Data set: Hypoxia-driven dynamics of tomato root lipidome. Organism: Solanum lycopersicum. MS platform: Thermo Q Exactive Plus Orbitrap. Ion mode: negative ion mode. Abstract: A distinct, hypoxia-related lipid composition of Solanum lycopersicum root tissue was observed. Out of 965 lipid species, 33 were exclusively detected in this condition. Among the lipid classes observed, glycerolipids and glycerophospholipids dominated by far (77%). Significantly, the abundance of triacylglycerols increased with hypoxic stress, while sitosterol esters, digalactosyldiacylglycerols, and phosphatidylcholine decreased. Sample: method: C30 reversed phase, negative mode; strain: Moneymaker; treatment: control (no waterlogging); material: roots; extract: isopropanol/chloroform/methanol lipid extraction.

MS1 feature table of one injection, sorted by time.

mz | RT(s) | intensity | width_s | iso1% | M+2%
280.8985 | 1683 | 3.4e5 | 114 | - | -
193.8788 | 1683 | 1.4e5 | 167 | - | -
293.0494 | 1683 | 1.0e5 | 164 | - | -
321.8700 | 1683 | 8.9e4 | 97 | - | -
195.8789 | 1683 | 8.2e4 | 138 | - | -
980.8864 | 1683 | 6.5e4 | 10 | - | -
112.9803 | 1684 | 2.3e5 | 57 | - | -
983.7927 | 1687 | 1.2e5 | 13 | 69 | 25
971.7926 | 1691 | 5.3e5 | 7 | 66 | -
116.9196 | 1692 | 4.6e5 | 127 | - | -
808.7772 | 1692 | 1.6e5 | 6 | - | -
621.6195 | 1692 | 6.5e4 | 58 | - | -
950.8761 | 1694 | 8.5e4 | 8 | - | -
994.9029 | 1696 | 1.3e5 | 8 | 61 | -
951.8797 | 1696 | 8.3e4 | 6 | - | -
146.9223 | 1697 | 9.8e4 | 6 | - | -
112.9807 | 1702 | 2.2e5 | 60 | - | -
112.9448 | 1702 | 2.0e5 | 15 | - | -
997.8080 | 1702 | 1.0e5 | 5 | - | -
146.9226 | 1705 | 1.2e5 | 15 | - | -
113.0231 | 1707 | 2.8e5 | 47 | - | -
250.9647 | 1707 | 1.1e5 | 120 | - | -
951.8239 | 1709 | 2.4e5 | 7 | - | -
196.8784 | 1709 | 2.2e5 | 161 | - | -
172.8293 | 1709 | 1.7e5 | 107 | - | -
113.0241 | 1709 | 1.6e5 | 13 | - | -
194.8776 | 1709 | 1.4e5 | 204 | - | -
248.9739 | 1709 | 8.4e4 | 125 | - | -
112.9911 | 1709 | 7.2e4 | 28 | - | -
174.8281 | 1709 | 6.3e4 | 84 | - | -
314.0974 | 1710 | 1.2e5 | 201 | - | -
286.0272 | 1710 | 7.7e4 | 109 | - | -
294.1797 | 1710 | 6.6e4 | 127 | - | -
408.1728 | 1710 | 5.8e4 | 10 | - | -
112.9461 | 1712 | 2.0e5 | 11 | - | -
112.9810 | 1715 | 1.9e5 | 18 | - | -
649.6511 | 1717 | 8.7e4 | 31 | 34 | -
934.8820 | 1720 | 1.3e5 | 6 | 77 | -
978.9071 | 1720 | 1.1e5 | 8 | 42 | -
146.9224 | 1720 | 9.1e4 | 13 | - | -
520.9102 | 1723 | 5.6e4 | 73 | - | -
146.9224 | 1730 | 8.1e4 | 24 | - | -
948.8977 | 1731 | 7.9e4 | 6 | - | -
248.9710 | 1731 | 6.5e4 | 91 | - | -
992.9226 | 1731 | 5.7e4 | 8 | - | -
154.9727 | 1733 | 6.7e5 | 104 | - | -
294.9505 | 1733 | 2.0e5 | 175 | - | -
216.8482 | 1733 | 1.5e5 | 148 | - | -
164.8882 | 1733 | 1.3e5 | 195 | - | -
190.8796 | 1733 | 1.2e5 | 182 | - | -
355.0739 | 1733 | 8.3e4 | 75 | - | -
198.8804 | 1733 | 8.2e4 | 16 | - | -
281.8988 | 1733 | 5.9e4 | 19 | - | -
206.8503 | 1735 | 6.5e5 | 156 | - | -
195.0245 | 1735 | 4.6e5 | 131 | - | -
384.9356 | 1735 | 3.9e5 | 91 | - | -
292.8680 | 1735 | 2.5e5 | 493 | - | -
320.0601 | 1735 | 9.5e4 | 164 | - | -
249.0869 | 1735 | 6.1e4 | 80 | - | -
288.8651 | 1736 | 4.0e5 | 381 | - | -
287.8663 | 1736 | 3.9e5 | 454 | - | -
258.8758 | 1736 | 1.3e5 | 148 | - | -
234.9237 | 1736 | 7.8e4 | 132 | - | -
551.5413 | 1736 | 5.8e4 | 37 | - | -
112.9978 | 1738 | 8.2e4 | 37 | - | -
677.6820 | 1738 | 7.6e4 | 31 | 52 | -
663.6668 | 1738 | 6.4e4 | 36 | - | -
254.8755 | 1738 | 5.7e4 | 42 | - | -
231.8847 | 1741 | 5.6e4 | 88 | - | -
284.8673 | 1743 | 3.7e5 | 415 | - | -
112.9802 | 1743 | 2.1e5 | 50 | - | -
962.9126 | 1743 | 1.8e5 | 6 | 49 | -
176.9125 | 1746 | 2.4e5 | 8 | - | -
193.8542 | 1746 | 5.8e4 | 50 | - | -
255.8763 | 1748 | 8.6e4 | 125 | - | -
146.9649 | 1749 | 1.6e5 | 183 | - | -
170.9434 | 1749 | 1.5e5 | 569 | - | -
144.0267 | 1749 | 1.5e5 | 83 | - | -
129.9746 | 1749 | 7.1e4 | 138 | - | -
256.8751 | 1752 | 9.5e4 | 318 | - | -
172.9404 | 1752 | 6.1e4 | 243 | - | -
286.8655 | 1754 | 2.3e5 | 352 | - | -
976.9290 | 1754 | 1.1e5 | 10 | - | -
146.9225 | 1756 | 6.6e4 | 8 | - | -
186.1129 | 1757 | 2.1e5 | 1138 | - | -
252.8772 | 1757 | 8.0e4 | 187 | - | -
290.8659 | 1759 | 5.8e5 | 579 | - | -
184.8580 | 1759 | 5.8e4 | 101 | - | -
439.4160 | 1761 | 1.2e5 | 238 | - | -
705.7136 | 1761 | 6.4e4 | 41 | - | -
990.9435 | 1764 | 1.1e5 | 6 | - | -
289.8665 | 1765 | 2.3e5 | 503 | - | -
179.8596 | 1770 | 1.5e5 | 113 | - | -
212.8453 | 1772 | 1.4e5 | 91 | - | -
214.8460 | 1774 | 3.4e5 | 149 | - | -
112.9809 | 1774 | 2.1e5 | 6 | - | -
176.8583 | 1774 | 1.6e5 | 127 | - | -
182.8608 | 1774 | 1.5e5 | 115 | - | -
177.8592 | 1775 | 2.4e5 | 139 | - | -
537.5257 | 1775 | 8.7e4 | 126 | - | -
